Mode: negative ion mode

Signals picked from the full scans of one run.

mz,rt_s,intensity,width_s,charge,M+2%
128.927,552,6.1e0,5,-,-
648.313,552,6.1e0,4,-,-
127.871,552,1.6e1,4,-,-
206.973,553,1.8e1,13,-,-
172.830,553,8.1e0,5,-,-
510.024,553,8.1e0,3,-,-
134.894,554,2.1e1,14,-,-
646.992,554,1.3e1,4,-,-
134.992,554,1.2e1,8,-,-
162.979,555,1.3e1,8,-,-
127.868,555,2.1e1,6,-,-
134.984,555,9.1e0,5,-,-
101.939,555,9.1e0,3,-,-
469.765,555,4.1e0,4,-,-
144.922,556,2.1e1,3,-,-
217.863,556,1.0e1,3,-,-
122.894,556,9.0e0,5,-,-
103.922,557,1.8e1,4,-,-
145.933,557,1.2e1,5,-,-
170.833,557,1.1e1,4,-,-
531.093,557,2.8e1,5,-,-
162.986,558,9.8e0,4,-,-
135.899,558,8.8e0,9,-,-
352.867,558,7.1e0,5,-,-
101.943,558,7.7e0,3,-,-
100.934,559,3.2e1,10,-,-
125.931,559,1.9e1,4,-,-
183.015,559,1.6e1,8,-,-
141.866,559,9.1e0,8,-,-
172.863,559,1.1e1,6,-,-
123.901,559,5.1e0,7,-,-
103.926,560,1.3e1,4,-,-
170.872,560,7.9e0,5,-,-
113.922,560,4.1e0,3,-,-
190.925,560,6.1e0,4,-,-
151.879,560,5.1e0,7,-,-
125.872,561,2.1e1,10,-,-
146.939,561,1.6e1,9,-,-
486.105,561,7.1e0,7,-,-
112.987,562,7.1e0,6,-,-
145.929,562,1.6e1,6,-,-
190.931,562,1.0e1,8,-,-
205.840,562,6.3e0,5,-,-
170.836,563,8.1e0,5,-,-
134.991,563,1.3e1,7,-,-
293.179,563,1.3e1,5,-,-
117.926,564,2.4e1,7,-,-
103.921,564,1.4e1,6,-,-
217.868,564,8.1e0,4,-,-
162.979,565,1.1e1,4,-,-
457.787,565,4.1e0,5,-,-
118.932,566,1.3e1,4,-,-
647.344,566,1.1e1,4,-,-
118.995,566,8.1e0,5,-,-
265.827,566,3.0e0,4,-,-
368.976,566,3.6e1,11,-,-
134.898,566,1.7e1,7,-,-
146.935,566,1.5e1,4,-,-
168.991,566,1.1e1,6,-,-
141.870,566,9.7e0,5,-,-
207.845,566,9.1e0,4,-,-
129.878,566,5.1e0,6,-,-
102.947,567,2.8e1,5,-,-
117.929,567,2.7e1,14,-,-
114.936,567,1.5e1,6,-,-
145.936,567,1.0e1,5,-,-
170.836,568,7.1e0,5,-,-
125.875,568,3.5e1,7,-,-
160.849,568,1.3e1,5,-,-
137.900,568,3.0e0,5,-,-
164.838,569,7.1e0,5,-,-
180.852,569,4.6e0,4,-,-
168.984,570,9.6e0,5,-,-
206.825,570,4.1e0,6,-,-
100.931,570,2.4e1,4,-,-
103.924,570,1.7e1,9,-,-
216.850,570,6.3e0,6,-,-
169.899,570,3.5e0,3,-,-
114.935,572,1.6e1,11,-,-
162.839,572,1.2e1,7,-,-
104.927,572,6.1e0,6,-,-
127.875,572,1.8e1,5,-,-
135.900,573,1.2e1,7,-,-
134.987,573,9.5e0,6,-,-
215.873,573,6.4e0,4,-,-
168.839,573,4.1e0,4,-,-
144.920,573,1.3e1,7,-,-
143.865,573,5.1e0,4,-,-
378.785,573,4.1e0,5,-,-
159.867,574,1.1e1,6,-,-
168.991,574,1.0e1,3,-,-
206.974,574,1.6e1,8,-,-
218.873,574,1.3e1,6,-,-
117.928,576,2.2e1,10,-,-
125.931,576,1.5e1,5,-,-
197.810,576,1.7e1,3,-,-
141.871,576,1.7e1,3,-,-
206.978,576,1.4e1,4,-,-
146.937,577,2.0e1,13,-,-
405.277,577,1.1e1,5,-,-
